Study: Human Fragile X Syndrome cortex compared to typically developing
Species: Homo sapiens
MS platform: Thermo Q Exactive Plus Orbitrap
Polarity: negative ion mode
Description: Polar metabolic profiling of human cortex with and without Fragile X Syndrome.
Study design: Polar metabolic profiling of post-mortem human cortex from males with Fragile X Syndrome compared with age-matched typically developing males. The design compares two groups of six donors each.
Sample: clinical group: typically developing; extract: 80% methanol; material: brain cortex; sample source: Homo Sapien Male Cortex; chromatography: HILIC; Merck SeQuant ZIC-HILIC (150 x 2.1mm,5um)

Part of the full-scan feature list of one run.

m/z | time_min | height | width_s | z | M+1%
107.035 | 0.30 | 7.4e5 | 9 | 1 | 4
83.024 | 0.30 | 5.3e5 | 7 | - | -
89.023 | 0.33 | 1.7e6 | 16 | - | -
76.969 | 0.35 | 5.2e5 | 12 | - | -
106.040 | 0.52 | 7.6e5 | 9 | - | -
89.023 | 0.55 | 1.5e6 | 13 | - | -
76.969 | 0.55 | 5.4e5 | 19 | - | -
106.040 | 0.60 | 8.8e5 | 6 | - | -
102.055 | 0.64 | 5.3e5 | 10 | - | -
89.023 | 0.79 | 1.6e6 | 15 | - | -
76.969 | 0.84 | 5.0e5 | 25 | - | -
89.023 | 0.89 | 1.6e6 | 12 | - | -
106.040 | 0.89 | 1.3e6 | 7 | 1 | 6
102.055 | 0.94 | 5.7e5 | 34 | - | -
166.053 | 1.01 | 9.2e5 | 54 | - | -
106.040 | 1.06 | 8.4e5 | 6 | - | -
93.033 | 1.15 | 1.3e6 | 42 | - | -
89.023 | 1.23 | 1.6e6 | 9 | - | -
106.040 | 1.23 | 1.2e6 | 7 | - | -
76.969 | 1.32 | 4.8e5 | 10 | - | -
834.531 | 1.42 | 1.5e6 | 10 | 1 | 75
806.547 | 1.42 | 5.1e5 | 13 | 1 | 53
473.283 | 1.43 | 3.0e6 | 6 | 1 | 30
416.761 | 1.43 | 5.7e5 | 8 | 2 | 52
788.546 | 1.45 | 2.2e6 | 12 | 1 | 48
885.552 | 1.45 | 1.7e6 | 13 | 1 | 54
393.769 | 1.45 | 1.2e6 | 10 | 2 | 43
786.530 | 1.45 | 5.6e5 | 10 | 1 | 45
339.200 | 1.45 | 1.3e6 | 22 | 1 | 22
888.626 | 1.47 | 1.5e6 | 13 | 1 | 56
904.619 | 1.47 | 9.4e5 | 15 | 1 | 53
906.636 | 1.49 | 8.4e5 | 17 | 1 | 51
690.905 | 1.49 | 6.8e5 | 10 | 2 | 82
771.932 | 1.52 | 5.3e6 | 12 | 2 | 81
734.914 | 1.52 | 4.2e6 | 10 | 2 | 82
748.930 | 1.52 | 1.7e6 | 10 | 2 | 78
785.948 | 1.54 | 4.6e6 | 13 | 2 | 88
283.264 | 1.55 | 6.2e6 | 26 | 1 | 20
952.501 | 1.57 | 1.1e6 | 12 | 2 | 90
938.486 | 1.57 | 5.3e5 | 12 | 2 | 107
850.469 | 1.59 | 2.7e6 | 10 | 2 | 101
836.454 | 1.59 | 2.3e6 | 10 | 2 | 94
325.184 | 1.60 | 2.2e6 | 23 | - | -
293.180 | 1.60 | 5.3e5 | 19 | 1 | 18
265.148 | 1.62 | 5.4e6 | 13 | 1 | 12
311.169 | 1.62 | 2.9e6 | 19 | 1 | 18
103.501 | 1.62 | 1.3e6 | 10 | - | -
255.233 | 1.62 | 1.2e7 | 22 | - | -
297.153 | 1.62 | 1.3e6 | 14 | 1 | 17
509.289 | 1.62 | 9.6e5 | 23 | 1 | 28
525.303 | 1.62 | 4.8e5 | 27 | 1 | 20
103.557 | 1.64 | 1.6e6 | 9 | - | -
103.555 | 1.64 | 5.1e5 | 7 | - | -
256.236 | 1.66 | 2.1e6 | 23 | - | -
620.661 | 1.66 | 9.0e5 | 10 | 3 | 96
916.473 | 1.66 | 7.1e5 | 14 | 2 | 114
483.273 | 1.66 | 5.0e5 | 19 | - | -
303.145 | 1.66 | 4.8e5 | 10 | 1 | 17
599.321 | 1.67 | 1.1e7 | 23 | 1 | 30
524.300 | 1.67 | 1.9e6 | 27 | - | -
568.269 | 1.67 | 1.3e6 | 22 | 1 | 34
931.496 | 1.69 | 3.2e7 | 14 | 2 | 95
917.481 | 1.69 | 2.1e7 | 13 | 2 | 98
103.501 | 1.69 | 1.7e6 | 7 | - | -
103.613 | 1.69 | 9.8e5 | 11 | - | -
248.080 | 1.69 | 9.1e5 | 16 | - | -
930.488 | 1.69 | 8.1e5 | 11 | 2 | 99
924.489 | 1.69 | 6.8e5 | 13 | 2 | 94
611.317 | 1.69 | 5.0e5 | 11 | 3 | 95
945.511 | 1.71 | 1.6e6 | 30 | 2 | 100
103.557 | 1.71 | 1.6e6 | 6 | - | -
522.284 | 1.72 | 1.7e6 | 24 | 1 | 28
597.305 | 1.72 | 9.6e5 | 23 | 1 | 31
619.289 | 1.74 | 1.6e6 | 20 | 1 | 36
199.170 | 1.74 | 1.2e6 | 13 | 1 | 15
269.140 | 1.76 | 5.4e5 | 10 | 1 | 15
103.502 | 1.78 | 1.1e6 | 16 | - | -
211.133 | 1.78 | 8.8e5 | 14 | - | -
571.289 | 1.81 | 2.0e6 | 20 | 1 | 29
209.154 | 1.81 | 1.1e6 | 10 | 1 | 14
171.138 | 1.81 | 1.0e6 | 13 | 1 | 12
330.092 | 1.81 | 7.2e5 | 12 | 1 | 17
516.156 | 1.81 | 1.7e6 | 11 | 1 | 27
253.145 | 1.81 | 1.3e6 | 9 | 1 | 15
157.122 | 1.83 | 1.6e7 | 9 | 1 | 10
731.697 | 1.83 | 4.3e6 | 9 | 3 | 123
556.326 | 1.83 | 8.7e5 | 24 | - | -
722.353 | 1.85 | 2.0e6 | 10 | 3 | 107
143.107 | 1.93 | 2.3e6 | 10 | 1 | 8
353.161 | 1.93 | 2.9e6 | 7 | 1 | 20
163.076 | 1.97 | 6.0e6 | 7 | 1 | 12
242.176 | 1.97 | 1.2e6 | 7 | 1 | 11
277.156 | 1.98 | 5.8e5 | 8 | 1 | 20
187.006 | 2.02 | 3.2e7 | 13 | 1 | 8
708.350 | 2.02 | 2.8e7 | 6 | 3 | 109
243.171 | 2.02 | 3.2e6 | 6 | 1 | 14
89.023 | 2.02 | 1.8e6 | 58 | - | -
129.091 | 2.02 | 1.2e6 | 6 | - | -
717.022 | 2.02 | 1.2e6 | 6 | 3 | 108
78.781 | 2.02 | 1.1e6 | 4 | - | -
